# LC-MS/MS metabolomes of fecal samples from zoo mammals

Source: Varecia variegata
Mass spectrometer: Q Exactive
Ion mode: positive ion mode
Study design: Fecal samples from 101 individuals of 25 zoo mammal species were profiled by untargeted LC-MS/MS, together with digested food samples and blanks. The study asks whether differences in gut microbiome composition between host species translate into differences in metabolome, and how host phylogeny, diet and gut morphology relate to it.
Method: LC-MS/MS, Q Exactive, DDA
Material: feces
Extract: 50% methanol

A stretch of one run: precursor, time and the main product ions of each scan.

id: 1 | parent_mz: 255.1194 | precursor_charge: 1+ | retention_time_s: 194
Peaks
57.0702 = 0.026
64.0791 = 0.021
69.0335 = 0.038
69.0700 = 0.029
81.0700 = 0.045
83.0856 = 0.021
93.0698 = 0.025
95.0857 = 0.037
107.0490 = 0.048
109.0650 = 0.030
149.0118 = 0.042
170.0251 = 0.022
195.0107 = 0.039
213.0009 = 0.029
215.0120 = 0.027
219.1375 = 0.029
231.0445 = 0.044
255.1198 = 1.000

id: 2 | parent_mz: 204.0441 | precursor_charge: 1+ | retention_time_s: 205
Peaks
97.0075 = 0.022
121.9578 = 0.146
125.0024 = 0.020
133.0076 = 0.048
139.9818 = 0.045
145.0075 = 0.344
151.0181 = 0.082
162.0304 = 0.037
163.0179 = 1.000
181.0286 = 0.486
186.0340 = 0.029
204.0451 = 0.028

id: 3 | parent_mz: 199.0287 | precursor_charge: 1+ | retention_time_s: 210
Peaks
74.0964 = 0.142
97.0076 = 0.109
100.0757 = 0.042
106.9919 = 0.574
115.9642 = 0.087
125.0025 = 1.000
125.0598 = 0.039
128.9508 = 0.050
130.0080 = 0.040
148.0187 = 0.062
158.0029 = 0.892
176.0134 = 0.311

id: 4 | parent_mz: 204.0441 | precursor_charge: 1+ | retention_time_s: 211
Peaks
97.0073 = 0.020
121.9578 = 0.151
125.0024 = 0.021
133.0077 = 0.045
139.9818 = 0.048
145.0075 = 0.347
151.0182 = 0.092
162.0309 = 0.038
163.0179 = 1.000
181.0286 = 0.485
186.0343 = 0.027
204.0447 = 0.023

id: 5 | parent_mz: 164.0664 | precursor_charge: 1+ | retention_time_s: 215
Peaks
82.0137 = 0.204
100.0242 = 1.000
105.0334 = 0.099
115.0865 = 0.214
118.0348 = 0.328
121.9578 = 0.119
123.0401 = 0.134
123.9548 = 0.078
131.0015 = 0.043
132.0492 = 0.026
139.9684 = 0.021
141.0507 = 0.045
145.0077 = 0.020
149.0121 = 0.105

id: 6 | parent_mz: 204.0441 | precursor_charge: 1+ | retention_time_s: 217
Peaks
121.9577 = 0.179
133.0076 = 0.053
139.9692 = 0.030
139.9818 = 0.049
145.0075 = 0.308
151.0182 = 0.088
162.0305 = 0.035
163.0178 = 1.000
181.0286 = 0.486
186.0338 = 0.031

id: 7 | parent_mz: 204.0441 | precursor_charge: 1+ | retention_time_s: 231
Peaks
121.9579 = 0.172
133.0078 = 0.051
139.9691 = 0.030
139.9819 = 0.050
145.0076 = 0.340
151.0181 = 0.081
162.0308 = 0.039
163.0179 = 1.000
181.0287 = 0.468
186.0345 = 0.033
204.0442 = 0.020

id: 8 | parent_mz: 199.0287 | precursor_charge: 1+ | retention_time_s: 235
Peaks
74.0964 = 0.105
78.9970 = 0.029
97.0076 = 0.096
100.0757 = 0.040
106.9919 = 0.494
108.0890 = 0.027
115.9641 = 0.107
125.0025 = 1.000
128.9510 = 0.040
130.0079 = 0.031
134.1046 = 0.037
135.1166 = 0.030
136.1202 = 0.093
148.0183 = 0.060
158.0028 = 0.815
162.0993 = 0.030
176.0133 = 0.321
180.1100 = 0.167

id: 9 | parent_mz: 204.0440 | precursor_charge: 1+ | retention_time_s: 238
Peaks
121.9577 = 0.207
125.0026 = 0.025
133.0074 = 0.039
139.9693 = 0.030
139.9812 = 0.036
145.0075 = 0.294
151.0181 = 0.084
162.0305 = 0.048
163.0177 = 1.000
181.0285 = 0.448
186.0345 = 0.032
192.1160 = 0.023

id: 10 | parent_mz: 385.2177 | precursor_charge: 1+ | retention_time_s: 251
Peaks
323.2186 = 0.235
339.2130 = 0.332
341.2165 = 0.011
367.2086 = 0.089
385.2187 = 1.000

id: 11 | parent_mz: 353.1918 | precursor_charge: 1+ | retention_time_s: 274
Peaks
335.2186 = 0.207
353.1924 = 1.000

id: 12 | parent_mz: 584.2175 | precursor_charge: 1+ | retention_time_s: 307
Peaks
131.0016 = 0.030
149.0118 = 0.129
167.0223 = 0.030
228.9688 = 0.625
246.9792 = 1.000
269.9957 = 0.096
445.2262 = 0.205
451.1474 = 0.026
463.2335 = 0.021
469.1566 = 0.067
525.1804 = 0.117
543.1907 = 0.028
